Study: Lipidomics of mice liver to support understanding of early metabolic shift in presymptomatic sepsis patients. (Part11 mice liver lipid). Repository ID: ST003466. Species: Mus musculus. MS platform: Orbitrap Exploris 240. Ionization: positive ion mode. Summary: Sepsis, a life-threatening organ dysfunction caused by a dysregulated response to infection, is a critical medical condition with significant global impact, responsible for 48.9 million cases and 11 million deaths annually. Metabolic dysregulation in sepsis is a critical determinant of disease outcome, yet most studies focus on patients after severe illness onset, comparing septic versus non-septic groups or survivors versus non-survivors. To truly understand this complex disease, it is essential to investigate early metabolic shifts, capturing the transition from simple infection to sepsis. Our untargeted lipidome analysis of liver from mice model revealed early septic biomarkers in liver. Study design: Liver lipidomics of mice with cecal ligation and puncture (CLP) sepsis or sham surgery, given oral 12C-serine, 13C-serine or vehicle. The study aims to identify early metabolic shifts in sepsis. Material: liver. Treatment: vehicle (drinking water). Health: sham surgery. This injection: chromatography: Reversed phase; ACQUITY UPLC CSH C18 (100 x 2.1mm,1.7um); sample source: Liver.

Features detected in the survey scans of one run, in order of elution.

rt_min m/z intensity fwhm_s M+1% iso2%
3.26 643.084 3.0e5 3 - -
3.27 507.103 3.6e6 4 46 33
3.27 778.211 3.0e6 3 - -
3.27 779.212 2.5e6 3 67 38
3.27 431.068 1.2e6 5 37 23
3.27 505.086 9.4e5 3 46 33
3.27 299.062 7.7e5 5 - -
3.27 241.074 3.5e5 3 - -
3.27 489.056 3.4e5 3 - -
3.28 568.192 4.6e6 4 48 32
3.28 521.118 4.5e6 3 49 34
3.28 613.167 2.1e6 4 38 10
3.28 684.257 9.1e5 4 55 43
3.28 642.210 7.0e5 3 46 33
3.28 672.243 6.5e5 4 46 -
3.28 552.161 6.1e5 3 - -
3.28 553.161 4.0e5 3 - -
3.28 806.244 3.5e5 4 64 46
3.29 633.150 1.7e6 4 56 39
3.29 649.124 1.4e6 5 55 57
3.29 764.159 6.8e5 3 75 62
3.29 716.193 3.0e5 7 60 -
3.30 688.161 1.5e6 7 62 52
3.31 259.190 4.5e6 3 16 -
3.31 430.389 3.5e6 3 28 4
3.31 409.271 2.9e6 3 21 5
3.31 763.606 1.2e6 3 36 15
3.31 241.180 8.9e5 3 19 -
3.31 388.342 8.1e5 3 27 -
3.33 414.358 7.7e5 3 - -
3.34 593.158 2.9e6 5 - -
3.34 595.156 1.2e6 4 37 18
3.38 524.130 7.5e5 3 45 35
3.39 778.211 1.6e6 5 71 60
3.39 806.243 3.6e5 4 69 46
3.41 483.133 4.9e5 3 39 22
3.42 355.070 3.6e6 4 28 19
3.42 299.062 2.7e6 5 - -
3.42 506.209 2.2e6 4 49 23
3.42 461.151 1.8e6 4 35 23
3.42 298.082 1.3e6 4 - -
3.42 499.107 1.1e6 3 40 30
3.42 482.173 9.7e5 4 30 -
3.42 281.051 9.5e5 4 20 15
3.42 221.084 8.1e5 3 - -
3.42 299.078 7.3e5 4 - -
3.42 239.095 7.3e5 3 - -
3.42 300.061 6.0e5 5 - -
3.42 375.094 4.8e5 4 - -
3.42 301.058 3.8e5 3 - -
3.44 633.149 3.4e6 3 45 30
3.44 670.241 2.4e6 4 59 34
3.44 649.124 2.3e6 3 65 36
3.44 611.168 2.2e6 3 52 37
3.44 684.258 1.8e6 3 49 31
3.44 429.089 1.6e6 3 45 24
3.44 447.099 9.5e5 4 42 28
3.44 503.107 8.0e5 5 53 35
3.44 415.036 4.5e5 5 - -
3.45 723.588 2.4e6 3 50 14
3.45 362.298 2.1e6 4 44 -
3.45 566.176 5.5e5 3 58 -
3.45 642.209 3.5e5 4 56 -
3.46 630.173 4.5e6 3 59 48
3.46 658.202 2.6e6 3 62 56
3.46 635.126 1.3e6 3 61 51
3.46 672.220 9.7e5 3 55 45
3.46 595.136 8.6e5 3 - -
3.46 651.101 8.4e5 3 56 59
3.46 640.231 6.4e5 3 52 -
3.46 596.136 6.2e5 3 - -
3.46 597.133 4.7e5 3 35 -
3.49 671.135 3.4e5 5 62 54
3.50 779.212 9.4e5 4 - -
3.50 716.193 4.0e5 5 72 49
3.50 781.210 3.7e5 4 - -
3.52 690.138 4.5e5 3 64 52
3.54 473.318 4.3e5 3 - -
3.55 368.425 8.2e5 5 31 -
3.55 546.407 6.3e5 3 44 -
3.56 288.922 3.7e5 31 - -
3.57 202.078 2.9e6 5 14 -
3.57 580.192 2.8e6 4 52 32
3.57 223.064 2.6e6 4 - -
3.57 297.082 1.9e6 5 19 17
3.57 503.107 1.7e6 4 42 27
3.57 559.074 1.7e6 4 45 54
3.57 281.052 1.1e6 6 21 12
3.57 564.160 9.4e5 3 - -
3.57 225.043 8.0e5 4 - -
3.57 301.058 7.2e5 5 - -
3.57 203.086 6.5e5 5 - -
3.57 543.100 6.1e5 3 52 35
3.57 565.161 6.0e5 3 - -
3.57 227.022 3.3e5 4 - -
3.57 482.405 3.3e5 40 - -
3.57 350.892 3.1e5 25 - -
3.58 300.061 1.0e6 4 - -
3.58 552.160 5.7e5 4 48 -
3.58 838.178 5.7e5 4 65 51
3.59 852.231 5.4e5 3 65 69
3.59 526.431 3.3e5 41 - -
3.59 688.198 3.3e5 3 49 -
3.60 355.070 3.8e6 4 30 19
3.60 483.133 8.9e5 3 35 24
3.61 478.178 4.7e6 4 47 24
3.61 499.107 1.0e6 4 46 36
3.61 506.209 3.6e5 3 - -
3.62 723.588 1.9e6 5 48 11
3.63 688.162 1.4e6 6 64 50
3.63 362.298 1.2e6 3 47 -
3.63 691.160 3.2e5 5 42 -
3.63 716.193 3.1e5 5 - -
3.68 532.391 4.2e6 3 42 -
3.68 459.302 1.4e6 3 29 -
3.68 476.329 1.4e6 3 31 -
3.68 504.360 1.4e6 3 35 -
3.68 763.181 6.4e5 4 - -
3.68 518.376 5.2e5 3 - -
3.68 790.558 3.0e5 3 - -
3.70 540.426 3.8e6 3 - -
3.72 227.448 3.7e6 4 - -
3.72 300.061 3.2e6 7 - -
3.73 652.146 3.9e6 3 - -
3.73 651.147 3.7e6 4 - -
3.73 268.978 3.4e6 5 - -
3.74 464.131 4.3e6 3 - -
3.74 717.229 4.0e6 5 - -
3.74 728.229 3.5e6 5 - -
3.74 224.063 3.0e6 5 - -
3.76 227.452 2.7e6 6 - -
3.77 710.167 4.6e6 5 51 -
3.77 716.229 4.4e6 5 - -
3.79 649.123 3.2e6 3 44 -
3.80 671.243 1.2e6 3 - -
3.83 224.128 8.8e5 55 - -
3.83 852.232 6.0e5 4 - -
3.83 572.421 5.8e5 3 - -
3.83 354.409 4.5e5 3 - -
3.83 555.177 4.0e5 9 - -
3.84 612.164 1.1e6 5 - -
3.85 388.394 1.2e6 56 - -
3.85 613.165 8.4e5 5 51 -
3.85 814.558 3.9e5 5 - -
3.86 238.099 3.9e5 32 - -
3.87 709.147 7.6e5 4 66 50
3.87 669.155 6.3e5 3 - -
3.87 670.153 6.0e5 3 - -
3.87 671.154 4.2e5 3 - -
3.87 492.194 3.7e5 5 - -
3.89 774.562 3.1e5 4 - -
3.91 340.394 1.0e6 5 28 -
3.92 675.677 1.3e6 3 48 -
3.92 360.324 7.8e5 4 19 -
3.94 691.160 4.4e6 5 41 17
3.94 744.224 1.3e6 4 65 49
3.95 716.193 1.2e6 5 61 47
4.00 613.164 4.4e5 7 - -
4.01 419.316 4.2e5 16 - -
4.02 760.254 2.1e6 4 64 54
4.02 595.159 5.2e5 4 - -
4.02 864.195 4.4e5 4 75 65
4.02 586.438 3.3e5 3 33 -
4.03 732.222 4.5e6 4 69 55
4.03 822.147 4.3e6 5 73 60
4.03 669.154 2.7e6 4 60 50
4.03 709.148 2.2e6 4 67 45
4.03 746.238 2.0e6 4 63 47
4.03 850.179 1.1e6 5 74 58
4.03 725.120 1.0e6 4 71 54
4.03 805.120 4.7e5 5 65 53
4.03 878.210 3.5e5 5 73 70
4.05 836.543 1.1e6 4 48 24
4.05 429.089 6.3e5 8 36 -
4.06 538.181 3.1e6 5 47 33
4.07 598.146 1.2e6 5 - -
4.08 852.230 2.9e6 4 78 61
4.08 664.286 1.0e6 4 55 37
4.08 492.405 3.2e5 18 - -
4.09 606.476 4.4e5 4 - -
4.09 684.202 4.4e5 8 - -
4.11 505.087 2.9e6 4 45 29
4.11 723.143 2.3e6 5 62 55
4.11 707.169 2.2e6 5 68 57
4.11 744.261 1.8e6 5 68 42
4.11 577.127 1.7e6 5 - -
4.11 489.055 1.2e6 5 - -
4.11 578.127 1.0e6 4 - -
4.11 612.164 9.7e5 5 - -
4.11 579.126 7.2e5 5 42 -
4.11 637.184 5.8e5 4 56 37
4.11 491.054 4.3e5 4 - -
4.11 312.326 3.8e5 3 - -
4.12 685.186 2.0e6 4 65 47
4.12 445.120 1.6e6 7 48 31
4.12 760.276 6.2e5 4 - -
4.12 717.230 4.4e5 7 - -
4.13 716.228 5.5e5 6 - -
4.13 359.029 3.0e5 6 - -
4.14 371.101 3.8e6 5 25 19
